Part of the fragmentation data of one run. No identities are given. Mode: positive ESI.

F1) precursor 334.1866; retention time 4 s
317.182	100
171.102	43
101.092	35
299.223	32
115.107	31
169.186	30
113.148	29
157.148	17
155.117	15
149.109	15

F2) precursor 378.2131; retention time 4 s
97.065	100
99.044	81
141.091	61
360.112	57
360.209	56
142.099	52
354.924	49
348.084	47
101.060	47
118.931	46

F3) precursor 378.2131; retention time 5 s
361.200	100
360.196	91
99.072	32
157.053	23
318.266	20
343.199	17
141.155	17
115.075	16
95.059	15
123.018	15

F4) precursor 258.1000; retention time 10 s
241.140	100
240.230	16
213.223	9
223.053	7
212.142	4
184.205	4
198.215	4

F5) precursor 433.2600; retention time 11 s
416.218	100
415.266	90
373.127	42
320.916	42
323.008	38
313.184	25
389.148	23
275.170	22
345.147	21
127.019	16

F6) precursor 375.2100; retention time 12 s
357.159	100
358.059	43
315.071	33
255.201	31
319.205	28
331.157	25
312.893	22
287.093	22
329.291	21
316.999	20

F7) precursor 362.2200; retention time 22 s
345.174	100
344.334	24
327.210	18
157.015	14
99.094	13
302.287	9
113.043	8
101.052	8
277.156	8
123.120	7

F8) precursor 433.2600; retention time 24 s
415.222	100
416.226	93
320.959	45
322.938	35
389.177	34
373.265	31
397.217	25
345.111	21
375.162	21
313.192	21

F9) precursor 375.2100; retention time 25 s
357.283	100
358.228	64
315.173	45
317.151	17
331.095	15
340.286	15
339.257	14
301.142	12
329.305	11
347.117	11

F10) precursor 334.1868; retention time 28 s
317.131	100
171.137	49
97.047	41
101.055	35
316.116	34
115.041	30
169.172	30
299.208	22
113.003	21
149.095	20

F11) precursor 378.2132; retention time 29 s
97.065	100
99.044	84
123.080	78
360.175	60
101.059	52
360.121	44
273.888	42
103.139	38
177.009	37
147.183	36

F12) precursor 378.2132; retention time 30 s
378.209	100
361.169	43
360.250	43
99.083	25
248.178	17
342.327	12
114.986	11
123.126	10
334.064	10
97.092	9

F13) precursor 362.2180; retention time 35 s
345.176	100
327.220	25
344.201	21
362.222	17
157.156	11
99.079	10
303.141	8
232.221	8
113.086	7
302.185	6

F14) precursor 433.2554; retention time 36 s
416.259	100
415.207	95
373.078	38
321.018	35
322.805	28
375.130	21
397.251	19
389.186	16
345.276	14
275.154	13

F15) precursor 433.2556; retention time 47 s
415.284	100
416.340	73
320.956	46
323.046	37
345.198	24
373.161	23
375.162	22
389.192	21
289.191	21
275.248	17

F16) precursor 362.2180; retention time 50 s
345.214	100
362.222	22
344.250	21
326.960	18
99.041	12
157.117	10
113.050	9
275.297	7
302.158	7
303.040	6

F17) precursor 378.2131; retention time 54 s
99.044	100
97.064	85
115.075	56
123.080	50
360.232	49
141.091	46
139.077	44
276.263	39
138.130	36
255.108	35

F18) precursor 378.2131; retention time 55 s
361.210	100
360.173	66
343.179	47
113.051	32
248.223	31
99.111	31
318.063	25
115.150	24
291.226	17
157.121	17

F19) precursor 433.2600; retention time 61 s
415.121	100
416.222	89
320.935	45
373.242	29
345.100	29
375.211	29
322.965	26
313.241	21
397.200	19
327.136	17

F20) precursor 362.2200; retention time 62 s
345.148	100
344.329	38
327.140	16
99.109	14
113.016	12
285.212	10
157.181	9
123.153	7
101.023	7
141.066	6

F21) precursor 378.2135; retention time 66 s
97.065	100
99.044	80
131.069	76
115.075	73
360.212	63
123.081	57
171.965	44
305.197	44
163.857	41

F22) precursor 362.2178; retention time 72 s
345.167	100
327.177	19
344.239	13
113.040	9
99.092	9
157.008	9
101.109	8
302.160	8
97.118	7
111.131	7

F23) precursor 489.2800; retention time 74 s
471.196	100
472.277	69
429.132	62
431.148	51
481.041	29
454.384	29
369.134	27
401.275	27
413.325	25
453.211	24

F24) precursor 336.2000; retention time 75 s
318.145	100
319.166	78
301.020	46
115.104	25
123.083	17
277.871	15
276.092	14
99.097	14
101.006	13
294.253	10

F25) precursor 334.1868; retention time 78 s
317.240	100
171.155	34
113.098	34
101.092	33
316.279	32
166.989	27
169.120	25
115.139	24
99.096	20
109.095	20

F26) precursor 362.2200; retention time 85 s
345.117	100
344.240	23
327.245	12
112.999	11
99.042	10
157.069	10
299.238	8
97.072	8
303.219	7
302.219	7

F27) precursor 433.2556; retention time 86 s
415.303	100
416.303	80
320.879	53
322.990	30
345.196	27
389.196	22
289.132	22
398.217	20
375.214	18
373.144	15

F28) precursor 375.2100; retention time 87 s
357.223	100
358.259	51
315.127	28
317.181	24
331.191	23
319.112	22
271.158	18
340.210	14
329.377	12
339.354	10

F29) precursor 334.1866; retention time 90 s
317.221	100
101.097	47
171.046	40
115.068	40
316.182	38
113.105	34
167.146	27
149.096	23
169.121	23
109.065	22

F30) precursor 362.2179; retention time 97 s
345.153	100
344.261	21
327.218	20
157.149	13
99.136	9
97.046	9
113.116	8
303.164	8
232.143	8
345.760	7

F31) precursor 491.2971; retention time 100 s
473.168	100
474.053	37
431.173	31
403.277	25
433.258	22
447.158	19
456.301	15
329.117	13
371.241	13
409.069	12

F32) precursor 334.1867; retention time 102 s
317.118	100
171.154	39
101.006	36
97.040	35
169.017	33
316.169	29
167.074	27
113.069	27
299.144	26
115.082	23

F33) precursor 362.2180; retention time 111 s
345.170	100
344.279	24
326.899	17
99.033	16
157.062	13
101.081	9
113.072	9
302.085	9
303.054	8
285.193	7

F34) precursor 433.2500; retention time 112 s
416.195	100
415.199	95
388.970	35
373.120	28
322.979	28
320.948	28
398.219	24
387.395	24
359.048	19
210.904	19

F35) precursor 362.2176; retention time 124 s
345.129	100
344.050	23
327.148	18
99.053	12
97.109	11
302.327	11
113.083	9
299.229	9
111.059	9
339.709	8

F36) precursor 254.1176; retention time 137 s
59.010	100
236.070	36
208.155	9
237.095	8
194.054	8
211.238	4
156.110	4
195.217	3
196.107	3
209.127	3

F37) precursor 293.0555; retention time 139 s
215.038	100
261.013	95
275.028	60
197.033	37
243.012	15

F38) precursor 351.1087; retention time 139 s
210.202	100
293.165	97
333.186	80
211.080	55
332.334	49
218.178	31
304.320	19
163.183	18
291.094	15
232.245	14

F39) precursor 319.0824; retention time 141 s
301.276	100
259.087	100
302.209	93
273.194	37
276.118	36
287.330	33
261.180	31
265.263	28
241.182	27
291.083	22

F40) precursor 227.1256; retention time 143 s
114.054	100
209.169	13
169.160	7
210.157	3
191.239	3

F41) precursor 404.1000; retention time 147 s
114.035	100
291.036	34
395.186	16
387.191	15
395.838	10
386.213	8
369.260	5
368.242	4
372.300	4
385.346	3

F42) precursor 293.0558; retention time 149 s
261.033	100
215.054	87
275.022	58
197.018	34
243.009	12

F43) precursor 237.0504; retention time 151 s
205.091	100
219.110	43
118.997	16
177.127	10
163.100	9
220.054	5
179.140	4
141.088	4
193.137	3
104.133	3

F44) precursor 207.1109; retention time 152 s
189.136	100
133.079	31
164.195	23
121.165	15
160.144	14
131.070	11
143.167	11
148.065	6
171.042	6
137.002	6

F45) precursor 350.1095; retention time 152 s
237.050	100
136.048	70
192.096	21
210.130	15
171.120	11
163.117	10
191.090	8
193.103	7
164.123	5

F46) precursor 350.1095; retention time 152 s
236.996	100
136.017	16
210.081	12
332.273	5
331.162	3

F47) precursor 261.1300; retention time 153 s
261.131	100
183.042	15
229.003	13
225.097	9
165.064	3
165.032	3
201.041	1
117.010	1
243.019	1
147.021	1

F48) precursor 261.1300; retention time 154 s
229.037	100
183.051	81
225.061	12
165.042	4
243.121	4
197.205	4

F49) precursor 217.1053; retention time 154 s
173.033	100
199.087	77
155.154	73
129.071	11
181.138	10
111.129	8
153.088	8
185.022	8
187.070	7
121.106	7

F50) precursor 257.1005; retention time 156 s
159.109	100
155.027	49
197.064	32
239.030	32
174.992	30
131.141	13
111.072	11
213.177	11
225.116	10
193.139	9

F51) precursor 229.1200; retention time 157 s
229.121	100
165.006	23
197.065	18
211.104	15
154.130	12
147.098	10
186.108	8
168.984	6
65.011	5
212.164	5

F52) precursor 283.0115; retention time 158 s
177.123	100
133.057	80
89.086	47
265.047	27
223.203	20
209.187	12
195.218	12
208.213	11
201.103	8
239.193	7

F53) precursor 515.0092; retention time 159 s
186.996	100
268.999	49
104.992	34

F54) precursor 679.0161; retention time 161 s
268.999	100
186.996	48
104.992	11

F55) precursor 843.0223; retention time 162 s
678.994	100
761.003	39
514.999	16
596.973	5

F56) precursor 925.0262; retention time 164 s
760.956	100
843.051	73
842.425	17
596.992	8
678.983	6

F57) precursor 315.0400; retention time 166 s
283.002	100
170.076	56
297.200	46
213.043	39
156.019	30
169.108	29
233.000	24
138.058	22
155.077	16
255.196	15

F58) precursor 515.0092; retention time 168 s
186.996	100
268.999	47
104.992	34

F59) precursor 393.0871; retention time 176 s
337.043	100
375.100	7
333.147	4

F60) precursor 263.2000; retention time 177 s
174.157	100
130.069	47
245.124	6

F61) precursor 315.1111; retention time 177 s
297.146	100
255.154	58
283.103	53
187.072	30
269.206	26
209.156	18
287.230	16
298.233	15
273.224	15
279.099	14

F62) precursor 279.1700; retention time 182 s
146.034	100
205.100	17
261.176	8
174.152	6
149.022	3

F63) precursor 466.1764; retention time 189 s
393.088	100
337.025	20
466.172	14
449.144	10
381.203	7
264.003	6
154.995	5
97.066	5
253.936	5
334.199	5

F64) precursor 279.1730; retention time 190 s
146.026	100
205.034	61
261.162	24
174.116	20
149.084	8
243.232	6
219.140	4
221.197	4

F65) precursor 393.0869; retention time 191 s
336.994	100
375.179	23
333.122	9
357.290	5
361.296	5
347.327	5
335.264	5
305.217	4
349.028	3

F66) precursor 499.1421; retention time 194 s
443.080	100
245.095	32
387.017	31
189.032	24
198.993	19
499.142	9
213.008	4

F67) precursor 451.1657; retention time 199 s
395.085	100
387.162	51
433.118	46
451.161	15
331.070	4

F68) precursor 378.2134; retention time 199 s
99.044	100
121.101	81
97.064	79
360.116	52
113.060	43
115.075	42
123.081	41
131.071	40
280.058	34
266.754	33

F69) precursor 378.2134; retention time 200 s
360.252	100
361.158	95
346.330	40
343.165	34
301.290	30
99.041	27
115.137	26
113.147	25
111.118	23
248.209	23

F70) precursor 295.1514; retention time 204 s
162.038	100
277.193	33
295.147	13
235.157	4

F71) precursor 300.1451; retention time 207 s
283.079	100
282.183	67
272.184	12
254.105	12
264.184	12
240.166	11
268.294	10
237.277	10
242.197	9
265.143	8

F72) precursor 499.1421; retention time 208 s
443.080	100
245.094	35
387.017	32
189.032	25
198.993	20
499.143	9

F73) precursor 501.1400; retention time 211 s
445.078	100
245.095	33
389.014	31
189.032	27
200.990	18
444.083	3

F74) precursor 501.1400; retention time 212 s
445.119	100
444.246	4
483.359	4

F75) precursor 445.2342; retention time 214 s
428.290	100
427.236	48
271.249	19
429.090	15
385.125	9
387.265	6
313.168	6
388.999	6
399.237	3

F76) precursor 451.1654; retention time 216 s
395.071	100
387.182	53
433.133	48
451.171	13
331.125	4

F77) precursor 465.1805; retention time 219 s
433.153	100
387.225	64
409.151	64
331.132	4
408.209	4

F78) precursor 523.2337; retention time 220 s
465.243	100
463.238	45
505.173	42
506.116	23
458.956	10
514.204	8
449.206	8
349.193	7
477.242	7
415.290	6

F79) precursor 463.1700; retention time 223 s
407.103	100
463.169	50
351.040	17
275.009	12

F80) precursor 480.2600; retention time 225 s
463.165	100
407.102	97
424.129	44
369.182	32
180.042	20
480.262	14
195.042	9
179.047	8
351.041	8
133.086	8

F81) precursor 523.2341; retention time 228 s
465.133	100
463.238	18
506.164	16
505.276	15
514.840	13
459.036	9
449.072	8
504.318	5
414.831	4
435.171	3

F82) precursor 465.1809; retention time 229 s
433.150	100
387.216	65
409.126	38
408.246	5
331.135	4

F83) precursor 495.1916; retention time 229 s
439.123	100
369.184	13

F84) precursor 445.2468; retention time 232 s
428.344	100
427.283	93
271.279	32
429.117	30
385.053	17
223.209	15
409.198	12
387.241	11
399.420	10
253.080	8

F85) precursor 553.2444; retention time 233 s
495.164	100
535.137	10
493.146	5
465.224	4

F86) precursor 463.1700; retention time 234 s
407.103	100
463.172	92
351.040	17
275.009	11

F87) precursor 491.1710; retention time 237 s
449.083	100
435.055	26
393.068	16

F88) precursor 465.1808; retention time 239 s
433.156	100
387.187	67
409.122	47
408.252	5
465.184	4
331.119	3

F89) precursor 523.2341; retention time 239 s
465.255	100
506.269	33
463.150	32
505.522	22
515.092	8
479.324	6
491.389	5
517.772	4
451.779	4

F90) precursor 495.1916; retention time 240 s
439.119	100
369.242	13
439.876	3

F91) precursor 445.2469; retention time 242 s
428.307	100
427.375	44
445.244	11
429.137	6

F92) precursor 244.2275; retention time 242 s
100.071	100
226.147	98
227.172	36
87.111	14
104.125	8
167.186	5

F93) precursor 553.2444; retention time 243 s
495.191	100
439.128	51
369.184	18
511.542	8
456.760	8
93.069	8
472.932	8
303.239	8
207.766	8
367.353	8

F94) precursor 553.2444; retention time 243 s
495.193	100
493.235	7
535.383	7
544.999	5
465.211	4
534.723	3
544.116	3
466.408	3

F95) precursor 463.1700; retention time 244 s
407.103	100
463.166	34
351.040	18
275.009	10

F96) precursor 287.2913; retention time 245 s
287.290	100
147.078	29
269.201	6
128.067	3
104.051	3
226.997	1

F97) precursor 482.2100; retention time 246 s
465.218	100
464.364	12
440.074	8
425.156	7
426.260	4

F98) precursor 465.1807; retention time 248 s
433.147	100
387.157	66
409.114	45
408.217	5
331.134	4
433.779	3

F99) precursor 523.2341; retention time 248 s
465.081	100
505.360	6
463.163	6
465.697	5
506.236	3

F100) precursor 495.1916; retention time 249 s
439.131	100
369.202	13
439.863	3

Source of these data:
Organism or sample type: Homo sapiens
Acquired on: LTQ Velos ETD
Material: cerebrospinal fluid
Method: LC-MS/MS lipidomics, positive mode
Clinical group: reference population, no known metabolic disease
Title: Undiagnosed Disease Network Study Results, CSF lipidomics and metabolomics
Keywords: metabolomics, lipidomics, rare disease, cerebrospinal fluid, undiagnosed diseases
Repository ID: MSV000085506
